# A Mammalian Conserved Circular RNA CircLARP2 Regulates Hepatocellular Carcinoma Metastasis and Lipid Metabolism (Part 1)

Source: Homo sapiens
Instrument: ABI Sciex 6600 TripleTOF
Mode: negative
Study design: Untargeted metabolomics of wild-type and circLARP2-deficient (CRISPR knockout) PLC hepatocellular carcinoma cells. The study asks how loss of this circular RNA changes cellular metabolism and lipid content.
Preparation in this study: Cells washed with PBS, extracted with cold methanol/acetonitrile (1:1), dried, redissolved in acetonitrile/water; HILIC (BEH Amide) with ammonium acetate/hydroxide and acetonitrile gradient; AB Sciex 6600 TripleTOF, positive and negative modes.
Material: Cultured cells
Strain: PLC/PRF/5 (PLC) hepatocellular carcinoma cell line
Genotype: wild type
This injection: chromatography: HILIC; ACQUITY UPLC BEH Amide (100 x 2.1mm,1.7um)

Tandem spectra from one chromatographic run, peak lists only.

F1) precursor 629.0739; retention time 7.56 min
peak_mz | Abund
----- | -----
78.964 | 6.1
96.971 | 6.1
111.023 | 6.1
158.925 | 6.1
272.953 | 24.2
296.870 | 6.1
305.016 | 27.1
305.040 | 6.1
323.022 | 86.0
384.984 | 100.0
385.983 | 6.1
388.932 | 6.1
388.956 | 6.1
402.978 | 6.1
517.015 | 9.2
586.048 | 9.2
591.032 | 6.1
591.056 | 6.1

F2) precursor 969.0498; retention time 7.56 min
peak_mz | Abund
----- | -----
323.027 | 3.9
402.989 | 18.0
565.044 | 100.0
566.050 | 6.2
709.013 | 2.3
806.992 | 5.8
969.036 | 13.0

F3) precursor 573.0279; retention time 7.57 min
peak_mz | Abund
----- | -----
78.958 | 66.7
96.971 | 33.3
111.023 | 66.7
158.921 | 100.0
204.982 | 33.3
241.008 | 33.3
272.951 | 66.7
272.965 | 33.3
290.084 | 33.3
305.011 | 33.3
328.961 | 100.0
328.971 | 33.3
349.008 | 33.3
349.024 | 33.3
384.979 | 33.3
410.969 | 66.7
410.983 | 33.3
461.002 | 100.0

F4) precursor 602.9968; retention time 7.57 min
peak_mz | Abund
----- | -----
78.960 | 6.4
96.974 | 9.6
158.923 | 39.3
176.936 | 18.6
272.958 | 5.8
280.023 | 12.5
282.035 | 31.0
298.030 | 7.4
323.024 | 17.5
359.990 | 11.4
362.005 | 11.5
380.016 | 100.0
381.980 | 9.0
384.984 | 54.9
402.992 | 30.3
469.957 | 5.6
560.002 | 11.8
603.003 | 22.4

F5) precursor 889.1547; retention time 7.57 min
peak_mz | Abund
----- | -----
323.019 | 10.8
402.989 | 13.6
421.074 | 2.1
482.961 | 2.1
485.072 | 3.1
564.280 | 2.1
565.044 | 100.0
565.118 | 4.1
566.050 | 5.6
587.042 | 2.1
647.091 | 2.1
647.131 | 5.2
686.981 | 2.1
727.101 | 7.6
728.109 | 2.1
769.080 | 2.1
769.115 | 3.1
889.147 | 95.0

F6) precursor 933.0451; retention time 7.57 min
peak_mz | Abund
----- | -----
323.024 | 3.5
402.998 | 7.0
485.069 | 3.5
517.529 | 3.5
564.997 | 3.5
565.021 | 14.0
565.051 | 35.3
587.014 | 10.5
587.052 | 7.0
608.856 | 7.0
688.990 | 10.5
691.031 | 14.0
821.027 | 7.0
834.903 | 7.0
889.105 | 10.5
889.138 | 21.2
889.172 | 14.0
933.041 | 100.0

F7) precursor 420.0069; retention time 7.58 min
peak_mz | Abund
----- | -----
78.958 | 100.0
96.960 | 51.4
96.976 | 34.3
158.928 | 68.6
161.968 | 17.1
171.007 | 17.1
176.938 | 51.4
200.935 | 89.8
218.945 | 51.4
218.957 | 17.1
229.007 | 17.1
262.011 | 34.3
270.975 | 17.1
280.012 | 17.1
280.033 | 17.1
298.023 | 34.3
323.040 | 51.4
383.005 | 34.3

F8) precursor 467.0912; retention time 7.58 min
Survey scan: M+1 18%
peak_mz | Abund
----- | -----
74.025 | 14.8
84.039 | 7.4
128.034 | 37.0
143.041 | 14.8
153.067 | 14.8
160.005 | 29.6
162.016 | 22.2
175.008 | 14.8
179.041 | 14.8
197.050 | 22.2
197.068 | 14.8
226.082 | 14.8
243.021 | 22.2
254.070 | 14.8
272.084 | 29.6
286.044 | 14.8
304.055 | 100.0
306.075 | 14.8

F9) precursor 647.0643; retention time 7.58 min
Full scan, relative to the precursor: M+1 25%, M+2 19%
peak_mz | Abund
----- | -----
78.963 | 2.8
96.970 | 2.8
158.923 | 8.1
272.958 | 4.2
280.019 | 10.9
282.042 | 5.5
298.031 | 6.9
300.045 | 37.4
323.029 | 100.0
359.990 | 5.5
360.006 | 4.2
380.014 | 8.8
384.985 | 34.7
402.987 | 15.3
565.048 | 13.7
587.025 | 5.5
604.057 | 80.0
605.045 | 4.2

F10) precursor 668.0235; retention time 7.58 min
peak_mz | Abund
----- | -----
78.963 | 3.8
241.010 | 3.8
300.043 | 18.8
323.024 | 100.0
324.023 | 3.8
343.971 | 3.8
384.985 | 11.3
402.987 | 7.5
427.000 | 7.5
565.041 | 7.5
572.040 | 23.7
572.057 | 11.3
573.032 | 18.8
587.032 | 7.5
604.043 | 20.2
609.012 | 7.5
632.015 | 7.5
668.015 | 42.7

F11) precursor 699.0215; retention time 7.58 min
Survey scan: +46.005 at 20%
peak_mz | Abund
----- | -----
259.015 | 4.6
323.027 | 9.3
384.977 | 4.6
424.962 | 4.6
439.975 | 4.6
455.075 | 9.3
565.038 | 13.9
567.044 | 4.6
572.030 | 4.6
585.164 | 4.6
586.978 | 9.2
587.012 | 100.0
588.010 | 4.6
588.037 | 4.6
697.091 | 23.2
699.014 | 9.3

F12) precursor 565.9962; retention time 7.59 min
peak_mz | Abund
----- | -----
78.959 | 5.2
96.969 | 3.1
241.012 | 4.1
242.013 | 2.3
320.977 | 3.1
323.027 | 58.9
324.030 | 100.0
325.030 | 2.2
384.985 | 3.6
385.986 | 6.1
403.995 | 2.7

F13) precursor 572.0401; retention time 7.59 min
peak_mz | Abund
----- | -----
78.956 | 25.1
96.963 | 8.4
111.024 | 8.4
210.997 | 8.4
240.999 | 8.4
241.017 | 16.7
242.013 | 8.4
320.982 | 8.4
323.029 | 95.4
324.028 | 100.0
325.038 | 59.0
326.032 | 33.5
326.052 | 25.1
385.972 | 16.7
409.990 | 16.7
410.975 | 16.7
566.054 | 66.7
568.048 | 56.2

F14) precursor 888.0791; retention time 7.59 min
peak_mz | Abund
----- | -----
323.019 | 10.7
342.953 | 2.1
402.987 | 4.3
482.961 | 8.6
483.956 | 4.3
504.949 | 2.1
516.204 | 2.1
540.030 | 2.1
564.995 | 2.1
565.058 | 100.0
566.000 | 2.1
587.025 | 10.7
667.002 | 6.4
667.053 | 4.3
878.870 | 4.3
878.883 | 4.3
879.374 | 6.4
888.075 | 26.8

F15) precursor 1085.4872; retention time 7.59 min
peak_mz | Abund
----- | -----
402.998 | 1.5
565.038 | 7.4
587.008 | 1.5
587.029 | 3.0
888.100 | 3.0
889.101 | 1.5
1049.456 | 3.0
1067.422 | 1.5
1067.490 | 5.9
1067.527 | 4.4
1068.473 | 1.5
1068.501 | 1.5
1082.019 | 1.5
1082.070 | 4.4
1085.475 | 100.0

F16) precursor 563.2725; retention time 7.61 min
peak_mz | Abund
----- | -----
78.958 | 15.9
96.973 | 22.8
111.022 | 8.0
158.923 | 15.9
158.937 | 8.0
176.932 | 8.0
178.881 | 12.0
211.003 | 8.0
238.997 | 8.0
241.014 | 46.0
272.956 | 15.9
300.045 | 8.0
323.032 | 100.0
324.043 | 12.0
338.988 | 38.0
384.974 | 42.5
402.992 | 80.8
404.006 | 12.0

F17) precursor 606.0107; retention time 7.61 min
peak_mz | Abund
----- | -----
78.959 | 6.6
96.969 | 3.7
111.018 | 2.8
158.926 | 7.1
176.938 | 3.8
272.956 | 13.7
282.040 | 36.1
300.047 | 13.2
305.014 | 7.5
323.024 | 19.6
362.006 | 32.1
384.979 | 100.0
402.990 | 33.4
508.092 | 2.8

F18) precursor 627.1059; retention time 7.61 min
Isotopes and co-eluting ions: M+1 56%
peak_mz | Abund
----- | -----
78.958 | 2.8
158.921 | 2.1
176.939 | 2.1
264.023 | 2.8
272.951 | 2.8
282.028 | 9.0
300.050 | 7.4
303.078 | 2.8
305.018 | 3.5
323.024 | 40.6
362.000 | 11.0
384.990 | 24.1
402.984 | 11.2
508.085 | 2.1
606.079 | 100.0
607.068 | 3.5
607.089 | 2.8

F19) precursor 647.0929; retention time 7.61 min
peak_mz | Abund
----- | -----
96.976 | 2.1
280.021 | 2.1
300.045 | 35.0
323.027 | 100.0
324.030 | 3.2
346.043 | 3.2
346.051 | 4.2
361.998 | 2.1
384.974 | 2.1
385.009 | 2.1
402.987 | 3.2
424.970 | 2.1
587.018 | 2.1
606.086 | 15.7

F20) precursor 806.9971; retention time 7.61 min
peak_mz | Abund
----- | -----
402.990 | 100.0
403.992 | 2.9
482.955 | 12.9
727.090 | 2.9
727.120 | 2.9
806.992 | 6.5

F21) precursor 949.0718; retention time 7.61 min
peak_mz | Abund
----- | -----
305.006 | 3.1
403.001 | 44.1
482.927 | 3.1
565.051 | 3.1
611.039 | 6.2
643.059 | 6.2
704.918 | 3.1
704.948 | 9.4
727.101 | 3.1
727.999 | 3.1
807.156 | 3.1
837.061 | 3.1
931.081 | 3.1
949.072 | 100.0

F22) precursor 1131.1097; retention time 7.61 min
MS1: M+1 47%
peak_mz | Abund
----- | -----
402.995 | 6.4
403.983 | 3.2
563.266 | 3.2
565.041 | 100.0
566.024 | 3.2
566.067 | 4.8
645.006 | 3.2
727.078 | 3.2
806.996 | 4.8
889.088 | 4.8
949.063 | 3.2
950.081 | 3.2
969.058 | 30.0
970.038 | 3.2
1131.104 | 31.8

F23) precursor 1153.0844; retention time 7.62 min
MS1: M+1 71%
peak_mz | Abund
----- | -----
323.022 | 1.7
402.984 | 1.7
565.001 | 5.2
565.044 | 29.5
566.050 | 1.7
666.987 | 3.5
727.105 | 1.7
749.001 | 3.5
828.966 | 1.7
829.023 | 1.7
829.043 | 1.7
911.055 | 12.9
949.076 | 1.7
991.030 | 26.3
992.008 | 3.5
992.052 | 5.2
1131.080 | 3.5
1153.071 | 100.0

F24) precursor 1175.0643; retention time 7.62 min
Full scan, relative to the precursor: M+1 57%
peak_mz | Abund
----- | -----
323.029 | 16.9
565.024 | 33.9
565.051 | 67.7
770.991 | 16.9
911.034 | 16.9
933.011 | 33.9
933.041 | 67.7
933.071 | 16.9
990.999 | 16.9
1012.967 | 50.4
1012.998 | 100.0
1014.027 | 16.9
1153.004 | 16.9
1153.057 | 16.9
1153.085 | 16.9
1153.997 | 16.9
1171.350 | 16.9
1171.398 | 16.9

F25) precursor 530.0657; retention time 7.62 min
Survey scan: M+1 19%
peak_mz | Abund
----- | -----
78.961 | 10.0
78.968 | 5.0
96.977 | 7.5
199.004 | 2.5
229.009 | 5.0
229.017 | 10.0
282.033 | 2.5
299.126 | 2.5
300.050 | 100.0
301.066 | 5.0
432.114 | 2.5

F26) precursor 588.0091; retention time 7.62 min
peak_mz | Abund
----- | -----
78.958 | 40.0
78.965 | 40.0
198.918 | 20.0
240.932 | 20.0
272.951 | 20.0
300.052 | 100.0
301.044 | 20.0
312.942 | 40.0
313.937 | 20.0
323.012 | 20.0
323.042 | 60.0
324.017 | 20.0
324.035 | 40.0
360.972 | 40.0
424.967 | 60.0
425.982 | 100.0
467.988 | 60.0
545.034 | 40.0

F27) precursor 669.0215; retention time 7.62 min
peak_mz | Abund
----- | -----
262.914 | 4.6
300.038 | 4.6
323.024 | 100.0
324.033 | 7.0
344.972 | 7.0
346.046 | 4.6
382.994 | 4.6
384.982 | 7.0
401.986 | 4.6
403.001 | 7.0
408.983 | 7.0
410.983 | 4.6
424.947 | 4.6
565.997 | 7.0
566.020 | 7.0
573.039 | 38.1
608.991 | 11.5
609.019 | 11.5

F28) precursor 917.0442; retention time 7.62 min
peak_mz | Abund
----- | -----
384.982 | 100.0
402.984 | 25.0
611.025 | 100.0
611.067 | 50.0
708.998 | 50.0
914.163 | 25.0

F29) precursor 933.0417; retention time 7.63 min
peak_mz | Abund
----- | -----
323.022 | 3.6
565.011 | 3.6
586.970 | 3.6
587.035 | 14.6
608.998 | 3.6
629.047 | 3.6
688.942 | 3.6
688.964 | 10.9
688.997 | 7.3
916.986 | 3.6
917.062 | 10.9
917.113 | 3.6
933.046 | 100.0

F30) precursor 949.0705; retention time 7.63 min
peak_mz | Abund
----- | -----
300.050 | 33.3
323.024 | 33.3
486.076 | 33.3
587.001 | 33.3
587.039 | 33.3
611.035 | 100.0
643.038 | 66.7
643.059 | 33.3
837.101 | 33.3
855.089 | 33.3
917.049 | 66.7
917.084 | 33.3
931.042 | 33.3
931.111 | 33.3
932.981 | 33.3
933.067 | 66.7
